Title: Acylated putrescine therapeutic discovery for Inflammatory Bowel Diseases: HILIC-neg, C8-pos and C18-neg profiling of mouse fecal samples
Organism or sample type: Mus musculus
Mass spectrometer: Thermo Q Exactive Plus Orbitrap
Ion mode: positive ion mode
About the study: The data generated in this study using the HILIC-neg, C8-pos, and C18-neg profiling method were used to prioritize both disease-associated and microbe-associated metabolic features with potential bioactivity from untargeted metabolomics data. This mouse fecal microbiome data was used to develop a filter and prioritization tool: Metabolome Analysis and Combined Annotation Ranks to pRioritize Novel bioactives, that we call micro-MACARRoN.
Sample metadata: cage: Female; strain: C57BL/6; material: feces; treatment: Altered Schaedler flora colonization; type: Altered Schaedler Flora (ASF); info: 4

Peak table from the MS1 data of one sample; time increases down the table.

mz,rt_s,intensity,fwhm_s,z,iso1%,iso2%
641.215,440,2.1e5,5,2,52,-
619.801,441,3.9e5,9,-,-,-
741.876,441,3.4e5,7,-,-,-
726.532,441,5.0e5,8,3,111,-
442.405,441,4.4e5,4,-,-,-
630.459,441,2.0e5,7,-,-,-
449.154,441,6.7e5,134,1,25,-
619.202,441,2.7e5,8,-,-,-
538.401,441,2.6e5,6,2,64,-
619.469,441,6.3e5,9,-,-,-
919.681,441,3.2e5,7,2,96,-
549.408,441,3.0e5,7,2,70,-
941.695,441,2.3e5,7,1,63,-
547.520,441,1.9e5,5,1,40,-
630.208,442,3.0e5,6,-,-,-
538.652,442,2.4e5,8,-,-,-
712.525,442,4.3e5,8,-,-,-
619.132,442,6.5e5,10,1,31,-
711.856,442,5.2e5,8,-,-,-
494.566,442,2.6e5,4,1,34,-
527.645,442,1.9e5,7,-,-,-
819.591,443,2.6e5,5,-,-,-
608.562,443,2.6e5,6,1,38,-
629.957,443,2.3e5,6,-,-,-
604.791,443,1.1e6,10,1,10,-
607.944,443,2.6e5,6,-,-,-
712.860,443,2.2e5,7,-,-,-
697.515,444,8.0e5,9,3,64,-
712.191,444,6.3e5,8,1,17,-
898.170,444,6.2e5,9,2,57,-
650.359,444,4.5e5,5,2,72,-
366.140,444,4.3e5,4,-,-,-
608.195,444,3.5e5,7,-,-,-
804.581,444,2.4e5,7,3,97,-
431.352,444,3.3e5,5,-,-,-
683.509,444,2.7e5,7,-,-,-
618.951,444,2.4e5,8,-,-,-
604.457,444,1.1e6,10,1,26,-
608.466,444,7.7e5,4,1,41,10
683.174,444,4.9e5,8,-,-,-
354.373,444,2.5e5,4,1,23,-
805.249,444,1.9e5,7,-,-,-
897.669,445,5.7e5,10,1,61,-
663.484,445,8.2e5,3,1,41,-
682.840,445,7.9e5,9,1,13,-
685.465,445,7.3e5,4,1,44,11
697.181,445,6.5e5,8,1,44,-
605.126,445,6.1e5,10,-,-,-
645.473,445,4.1e5,3,1,40,-
789.905,445,3.1e5,7,3,124,-
566.419,445,2.8e5,3,-,-,-
608.445,445,2.5e5,6,-,-,-
369.352,445,8.1e5,3,1,29,-
597.188,445,3.7e5,7,2,44,-
596.938,445,2.8e5,6,2,95,-
527.395,445,1.9e5,8,2,80,-
775.899,445,2.9e5,7,-,-,-
992.728,446,2.0e5,7,-,-,-
682.506,446,7.8e5,8,-,-,-
585.931,446,3.2e5,6,2,80,-
668.165,447,9.2e5,9,3,71,-
775.564,447,4.4e5,7,-,-,-
736.697,447,3.0e5,3,1,45,-
993.230,447,1.9e5,8,2,87,-
650.536,447,4.6e5,10,1,46,-
574.925,447,3.3e5,6,-,-,-
302.938,447,2.2e5,116,-,-,-
667.830,447,7.5e5,9,1,40,-
430.405,448,4.1e5,4,1,35,-
634.428,448,2.9e5,3,1,50,-
655.493,448,4.6e5,9,1,43,14
775.230,448,3.6e5,6,-,-,-
575.427,448,3.2e5,7,-,-,-
631.494,448,2.6e5,5,1,48,-
1099.712,448,4.6e5,4,-,-,-
586.182,448,4.0e5,6,2,41,-
760.554,449,4.6e5,7,3,113,-
575.175,449,3.8e5,8,2,51,-
861.513,449,2.1e5,4,-,-,-
654.158,449,2.8e5,9,-,-,-
655.725,449,1.9e5,8,-,-,-
553.391,449,9.9e5,3,1,33,-
655.976,449,2.1e5,6,-,-,-
563.918,450,3.1e5,7,-,-,-
644.719,450,2.9e5,6,-,-,-
639.482,450,2.6e5,8,-,-,-
746.882,450,2.5e5,6,-,-,-
970.716,450,2.5e5,7,2,100,-
653.155,450,8.3e5,9,3,106,-
564.169,450,3.7e5,7,-,-,-
644.468,450,2.4e5,5,2,90,-
471.384,450,1.9e5,4,-,-,-
633.963,450,2.5e5,6,-,-,-
731.872,450,5.8e5,7,-,-,-
745.879,450,5.8e5,7,3,100,-
638.479,451,8.6e5,9,-,-,-
948.702,451,2.6e5,8,-,-,-
564.670,451,2.0e5,6,-,-,-
553.162,451,4.2e5,7,-,-,-
520.143,451,2.0e5,1,-,-,-
